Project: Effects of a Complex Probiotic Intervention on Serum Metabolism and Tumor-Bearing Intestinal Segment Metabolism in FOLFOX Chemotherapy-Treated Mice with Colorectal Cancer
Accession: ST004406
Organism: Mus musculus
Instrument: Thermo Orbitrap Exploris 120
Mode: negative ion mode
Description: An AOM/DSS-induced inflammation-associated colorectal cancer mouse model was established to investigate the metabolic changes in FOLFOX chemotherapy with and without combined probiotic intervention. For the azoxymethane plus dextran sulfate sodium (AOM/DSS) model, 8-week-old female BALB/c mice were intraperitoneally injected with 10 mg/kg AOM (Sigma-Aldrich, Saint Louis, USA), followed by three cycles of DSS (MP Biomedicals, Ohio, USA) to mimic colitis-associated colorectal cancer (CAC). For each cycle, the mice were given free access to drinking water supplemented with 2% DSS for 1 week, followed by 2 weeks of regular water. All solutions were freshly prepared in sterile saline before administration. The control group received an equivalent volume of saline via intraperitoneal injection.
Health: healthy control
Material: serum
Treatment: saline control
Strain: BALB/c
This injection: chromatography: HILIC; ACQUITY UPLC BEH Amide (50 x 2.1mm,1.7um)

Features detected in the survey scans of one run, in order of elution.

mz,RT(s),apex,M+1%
554.156,174,3.8e5,-
346.988,174,3.6e5,-
491.122,174,3.0e5,-
242.076,174,2.7e5,-
89.020,174,2.5e5,-
809.011,174,2.0e5,-
106.980,174,1.1e5,-
309.278,174,1.0e5,-
538.999,174,9.2e4,-
112.040,174,9.1e4,-
1043.068,174,8.8e4,-
181.028,174,1.5e6,-
286.976,174,9.7e5,-
221.065,174,8.1e5,9
125.004,174,7.1e5,-
281.995,174,6.7e5,-
211.038,174,5.0e5,-
484.132,174,4.6e5,-
227.128,174,3.5e5,-
433.972,174,3.5e5,-
464.106,174,1.9e5,-
428.991,174,1.4e5,-
81.953,174,1.3e5,-
119.975,174,9.8e4,-
210.016,174,9.7e4,-
127.000,174,4.5e4,-
87.008,175,1.8e6,-
90.027,175,1.1e6,-
125.024,175,1.0e6,10
303.231,175,9.6e5,-
206.009,175,7.2e5,-
83.013,175,6.5e5,-
274.139,175,5.8e5,-
73.029,175,5.3e5,-
97.029,175,3.1e5,-
115.040,175,2.8e5,-
221.983,175,2.7e5,-
89.021,175,2.7e5,-
99.008,175,2.4e5,-
363.998,175,2.0e5,-
99.045,175,1.9e5,-
321.066,175,1.9e5,-
116.928,175,1.7e5,-
147.029,175,1.5e5,-
257.238,175,1.5e5,-
435.294,175,1.4e5,-
333.057,175,1.3e5,-
261.045,175,1.3e5,-
245.058,175,1.2e5,-
190.071,175,1.2e5,-
173.081,175,1.1e5,-
141.004,175,1.1e5,-
81.034,175,1.0e5,-
329.027,175,7.2e4,-
326.108,176,7.8e5,-
268.066,176,5.2e5,-
695.173,176,4.6e5,-
88.004,176,4.2e5,-
173.056,176,3.9e5,-
105.019,176,3.9e5,-
103.003,176,3.8e5,-
267.082,176,3.7e5,-
183.034,176,3.5e5,-
205.051,176,3.3e5,-
226.082,176,3.2e5,21
299.005,176,3.1e5,-
87.020,176,3.0e5,-
172.061,176,2.8e5,-
195.050,176,2.7e5,-
255.071,176,2.4e5,-
116.035,176,2.4e5,-
325.160,176,1.8e5,-
514.099,176,1.8e5,-
309.063,176,1.7e5,-
142.020,176,1.7e5,-
449.106,176,1.3e5,-
337.053,176,1.3e5,-
357.108,176,1.2e5,-
183.028,176,1.2e5,-
396.981,176,1.2e5,-
153.016,176,1.2e5,-
185.056,176,1.2e5,-
220.995,176,1.1e5,-
96.017,176,1.1e5,-
202.071,176,1.1e5,-
151.017,176,1.0e5,-
285.082,176,1.0e5,-
133.014,176,9.9e4,-
321.079,176,9.8e4,-
387.164,176,9.4e4,-
91.776,176,9.1e4,-
158.045,176,8.2e4,-
284.043,176,7.9e4,-
171.040,176,6.4e4,-
114.019,176,6.3e4,-
219.006,176,6.0e4,-
299.258,176,5.2e4,-
326.144,176,5.6e5,-
307.083,176,2.6e5,-
283.066,176,1.8e5,-
277.216,176,1.8e5,-
301.201,176,1.7e5,-
304.150,176,1.5e5,-
174.992,176,1.5e5,-
89.028,176,1.5e5,-
381.007,176,1.3e5,-
204.087,176,1.3e5,-
165.004,176,9.8e4,-
223.019,176,8.4e4,-
282.032,176,8.0e4,-
199.010,176,7.9e4,-
208.984,177,3.0e5,-
452.081,177,2.2e5,-
261.027,177,1.7e5,-
305.247,177,1.5e5,-
203.022,177,1.4e5,-
858.542,177,1.0e5,-
126.904,177,3.8e4,-
228.159,177,3.6e4,-
245.113,178,2.8e5,-
286.023,178,2.2e5,-
323.133,178,2.2e5,-
155.001,178,1.9e5,-
102.056,178,1.7e5,-
402.088,178,1.0e5,-
302.071,178,9.6e4,-
134.864,178,9.4e4,-
398.122,178,7.5e4,-
157.025,178,6.2e4,-
307.263,178,5.2e4,-
136.862,178,4.3e4,-
110.024,178,4.1e4,-
90.009,178,3.9e4,-
117.055,178,3.4e4,-
341.082,178,7.4e5,10
274.060,178,4.4e5,-
258.082,178,1.6e5,-
365.088,178,1.3e5,-
224.958,178,6.5e4,-
380.099,178,3.8e4,-
335.078,179,6.6e4,-
372.036,179,4.8e4,-
766.925,180,3.7e5,43
736.914,180,3.5e5,64
162.939,180,2.1e5,-
378.240,180,9.4e4,-
283.271,180,5.4e4,-
162.982,180,5.1e4,-
160.061,180,5.0e4,-
301.216,180,3.5e4,-
255.071,180,8.9e5,-
180.066,180,7.6e5,17
277.072,180,6.4e5,-
328.106,180,4.6e5,-
263.057,180,1.3e5,-
135.029,180,1.3e5,-
154.036,180,6.5e4,-
271.105,181,1.2e6,-
278.087,181,6.3e5,-
528.277,181,5.7e5,-
177.040,181,4.0e5,-
217.022,181,2.6e5,-
278.042,181,2.5e5,-
188.082,181,2.4e5,-
260.077,181,2.1e5,-
370.170,181,2.0e5,-
218.021,181,2.0e5,-
223.081,181,1.8e5,-
310.149,181,9.3e4,-
159.029,181,9.1e4,-
465.967,181,8.8e4,-
380.256,181,6.6e4,-
171.102,181,5.5e4,-
122.024,181,4.7e4,-
113.024,182,1.7e6,-
253.092,182,7.2e5,11
244.058,182,4.4e5,-
313.112,182,3.4e5,-
198.074,182,2.1e5,-
411.089,182,1.6e5,-
179.038,182,1.6e5,-
352.211,182,1.3e5,-
99.008,182,1.3e5,-
235.120,182,1.0e5,-
237.060,182,9.0e4,-
244.081,182,8.0e4,-
151.060,182,7.9e4,-
148.040,182,6.4e4,-
209.066,182,6.2e4,-
642.090,182,5.7e4,-
145.097,182,5.6e4,-
199.169,182,5.0e4,-
509.861,182,4.2e4,-
367.990,182,4.0e4,-
686.808,183,1.7e6,19
310.933,183,1.6e6,6
588.832,183,1.3e6,14
505.962,183,1.2e6,-
407.985,183,1.1e6,-
784.785,183,1.1e6,22
744.850,183,1.1e6,-
187.000,183,1.1e6,-
410.001,183,9.2e5,14
507.978,183,8.7e5,18
604.863,183,7.4e5,15
142.974,183,6.5e5,-
882.761,183,6.2e5,-
246.020,183,6.0e5,-
603.939,183,6.0e5,-
434.946,183,5.9e5,-
114.980,183,5.8e5,-
159.964,183,4.7e5,9
454.916,183,4.3e5,-
336.969,183,4.3e5,-
884.756,183,4.1e5,-
605.958,183,4.0e5,-
337.053,183,3.8e5,-
532.923,183,3.8e5,-
310.008,183,3.6e5,-
552.896,183,3.6e5,-
982.729,183,3.0e5,-
312.024,183,2.7e5,-
701.915,183,2.6e5,-
980.737,183,2.5e5,-
128.071,183,2.5e5,-
630.899,183,2.4e5,-
226.047,183,2.4e5,-
353.208,183,2.4e5,23
436.905,183,2.3e5,-
510.932,183,2.3e5,-
409.984,183,2.2e5,-
238.993,183,2.1e5,-
228.063,183,2.1e5,-
137.996,183,2.1e5,-
338.928,183,2.0e5,-
356.939,183,1.9e5,-
690.809,183,1.8e5,-
742.774,183,1.7e5,-
452.900,183,1.7e5,-
453.895,183,1.6e5,-
391.151,183,1.6e5,-
463.952,183,1.5e5,-
607.955,183,1.5e5,-
534.881,183,1.4e5,-
840.751,183,1.4e5,-
436.944,183,1.4e5,-
788.778,183,1.4e5,-
465.043,183,1.3e5,-
382.953,183,1.3e5,-
379.224,183,1.3e5,-
277.032,183,1.2e5,-
608.909,183,1.2e5,-
441.973,183,1.2e5,-
97.977,183,1.1e5,-
788.761,183,1.1e5,-
132.946,183,1.1e5,-
396.978,183,1.1e5,-
510.883,183,1.1e5,-
707.773,183,1.0e5,-
494.954,183,1.0e5,-
551.873,183,9.8e4,-
842.749,183,9.6e4,-
904.718,183,9.3e4,-
835.763,183,9.2e4,-
1082.693,183,9.1e4,-
670.834,183,9.0e4,-
412.906,183,8.7e4,-
355.917,183,8.6e4,-
903.724,183,8.3e4,-
643.873,183,8.2e4,-
435.029,183,8.0e4,-
338.967,183,7.7e4,-
188.998,183,7.6e4,-
986.702,183,7.4e4,-
805.750,183,7.3e4,78
572.858,183,7.1e4,-
171.005,183,6.7e4,-
922.698,183,6.6e4,-
243.074,183,6.5e4,-
768.811,183,6.3e4,-
262.047,183,6.3e4,-
199.000,183,5.7e4,-
149.944,183,5.4e4,-
512.931,183,5.4e4,-
248.017,183,5.4e4,-
329.247,183,4.7e4,-
116.978,183,4.6e4,-
414.954,183,4.4e4,-
392.878,183,1.1e6,7
490.855,183,6.9e5,15
294.902,183,6.8e5,7
267.074,183,4.2e5,-
119.016,183,3.7e5,-
158.969,183,3.6e5,-
412.955,183,2.9e5,-
242.042,183,2.7e5,-
648.848,183,2.6e5,38
238.092,183,2.5e5,-
215.007,183,2.2e5,-
249.024,183,2.1e5,-
714.894,183,2.0e5,-
314.979,183,1.9e5,-
212.956,183,1.7e5,-
561.928,183,1.6e5,-
644.798,183,1.6e5,-
684.883,183,1.6e5,-
196.058,183,1.5e5,-
552.873,183,1.2e5,-
377.208,183,1.2e5,-
592.829,183,1.2e5,-
741.849,183,1.2e5,-
381.239,183,1.1e5,-
172.985,183,1.1e5,-
147.946,183,1.1e5,-
267.089,183,1.1e5,-
490.912,183,9.2e4,-
137.024,183,8.0e4,-
279.090,183,7.9e4,-
689.781,183,7.7e4,-
824.721,183,7.6e4,-
202.938,183,7.3e4,-
787.765,183,7.2e4,-
826.715,183,6.2e4,-
207.050,183,6.2e4,-
242.102,183,6.1e4,-
292.102,183,5.8e4,-
203.014,183,5.7e4,-
233.077,183,5.5e4,-
757.756,183,5.5e4,-
283.104,183,5.4e4,-
924.690,183,5.3e4,-
390.293,183,5.2e4,-
196.993,183,3.4e4,-
294.118,184,9.4e5,11
221.030,184,4.2e5,-
189.066,184,2.4e5,-
221.154,184,1.3e5,-
262.092,184,1.2e5,-
217.010,184,1.2e5,-
197.092,184,8.8e4,-
223.027,184,5.3e4,-
203.093,184,5.2e4,-
546.821,185,1.0e5,-
189.975,185,1.0e5,-
726.743,185,7.9e4,-
161.035,185,6.2e4,-
106.041,185,5.2e4,-
350.868,185,1.9e5,-
367.104,185,1.7e5,-
448.845,185,1.4e5,-
252.891,185,8.7e4,-
154.036,185,7.6e4,-
352.866,185,5.1e4,-
307.083,185,5.1e4,-
450.843,185,5.0e4,-
366.107,185,4.8e4,-
115.003,185,4.0e4,-
160.061,185,3.7e4,-
251.077,185,2.8e4,-
248.994,185,2.6e4,-
131.090,185,2.4e4,-
164.034,185,2.4e4,-
116.959,185,2.2e4,-
193.025,185,2.1e4,-
345.227,186,1.4e5,-
123.902,186,1.0e5,-
628.767,186,7.5e4,-
530.790,186,6.9e4,-
139.051,186,6.3e4,-
117.954,186,5.0e4,-
132.867,186,4.8e4,-
394.858,186,3.4e4,-
433.234,186,3.4e4,-
434.811,186,2.8e4,-
311.294,186,2.5e4,-
643.087,186,2.4e4,-
112.987,186,2.1e4,-
116.035,187,4.1e5,-
236.860,187,1.3e5,-
334.837,187,1.1e5,-
432.813,187,8.2e4,-
296.098,187,6.9e4,-
158.045,187,5.7e4,-
591.807,187,4.8e4,48
238.858,187,3.7e4,-
336.834,187,3.4e4,-
628.823,187,3.0e4,-
590.809,187,2.9e4,-
612.793,187,2.6e4,-
126.904,187,2.3e4,-
451.819,187,2.2e4,-
161.944,187,2.1e4,-
162.939,188,4.9e5,-
103.003,188,4.8e4,-
217.029,188,4.3e4,-
530.848,188,3.9e4,-
216.986,188,3.9e4,-
493.830,188,3.7e4,-
174.992,188,3.4e4,-
395.853,188,3.4e4,-
